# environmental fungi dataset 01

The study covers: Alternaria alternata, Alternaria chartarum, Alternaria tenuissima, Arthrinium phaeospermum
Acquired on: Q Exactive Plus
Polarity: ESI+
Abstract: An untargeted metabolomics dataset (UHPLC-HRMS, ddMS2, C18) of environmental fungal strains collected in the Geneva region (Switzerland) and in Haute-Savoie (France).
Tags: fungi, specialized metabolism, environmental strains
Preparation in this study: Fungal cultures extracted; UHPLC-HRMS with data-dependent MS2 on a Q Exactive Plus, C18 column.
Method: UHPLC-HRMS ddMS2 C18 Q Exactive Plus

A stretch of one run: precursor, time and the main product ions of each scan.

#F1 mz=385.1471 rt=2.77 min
mz: [195.063, 213.073, 281.100, 299.110, 385.147]
relInt: [103, 151, 132, 121, 999]

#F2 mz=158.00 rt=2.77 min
mz: [78.998, 97.008, 106.992, 125.003, 139.018, 148.019, 158.003]
relInt: [166, 482, 265, 999, 50, 25, 28]

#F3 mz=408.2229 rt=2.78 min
mz: [69.034, 94.887, 114.067, 152.944, 228.068, 259.116, 277.129, 363.165, 408.221]
relInt: [117, 53, 51, 49, 55, 73, 121, 65, 999]

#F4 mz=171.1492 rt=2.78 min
mz: [55.055, 66.992, 69.071, 72.045, 83.086, 88.953, 89.072, 97.008, 97.065, 120.024, 121.950, 126.956, 128.951, 130.008, 135.117, 144.966, 148.019, 171.149]
relInt: [126, 25, 41, 583, 169, 16, 584, 66, 16, 24, 17, 69, 16, 26, 13, 43, 70, 999]

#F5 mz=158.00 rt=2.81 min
mz: [78.998, 97.008, 106.992, 125.003, 139.018, 148.019, 158.003]
relInt: [146, 481, 264, 999, 48, 22, 28]

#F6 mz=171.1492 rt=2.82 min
mz: [53.940, 55.055, 66.993, 69.071, 72.045, 83.086, 88.953, 89.072, 93.058, 97.008, 120.024, 126.956, 130.008, 144.966, 147.964, 148.019, 153.127, 171.149]
relInt: [32, 101, 18, 33, 621, 154, 15, 601, 13, 57, 32, 55, 39, 42, 15, 75, 14, 999]

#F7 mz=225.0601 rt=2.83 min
mz: [56.920, 73.048, 84.960, 91.058, 102.089, 157.985, 178.958, 201.974, 207.033, 209.011, 209.030, 211.008, 225.062]
relInt: [31, 122, 36, 59, 32, 48, 41, 131, 63, 121, 121, 296, 999]

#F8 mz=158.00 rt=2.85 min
mz: [78.998, 97.008, 106.992, 125.003, 139.018, 148.018, 158.003]
relInt: [136, 475, 259, 999, 51, 24, 23]

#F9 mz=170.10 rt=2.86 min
mz: [55.935, 70.958, 87.945, 88.969, 92.050, 93.058, 105.955, 114.972, 123.966, 128.951, 146.961, 146.981, 148.977, 160.977, 170.096]
relInt: [100, 32, 23, 69, 145, 193, 23, 38, 27, 552, 543, 114, 11, 13, 999]

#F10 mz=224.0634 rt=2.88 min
mz: [58.066, 79.055, 91.058, 93.071, 96.938, 102.948, 114.948, 132.959, 153.959, 155.975, 156.982, 165.055, 174.993, 177.957, 200.973, 208.033, 210.012, 224.064]
relInt: [38, 39, 38, 136, 42, 41, 120, 144, 43, 485, 194, 128, 108, 320, 647, 104, 292, 999]

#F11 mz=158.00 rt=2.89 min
mz: [78.998, 97.008, 106.992, 125.003, 139.018, 158.003]
relInt: [146, 497, 282, 999, 45, 26]

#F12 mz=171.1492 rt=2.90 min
mz: [53.940, 55.055, 66.992, 69.071, 72.045, 83.086, 88.953, 89.072, 93.070, 94.061, 97.008, 120.024, 126.955, 128.951, 130.008, 144.966, 148.019, 171.149]
relInt: [33, 108, 28, 42, 558, 121, 15, 614, 13, 15, 49, 13, 59, 29, 32, 63, 84, 999]
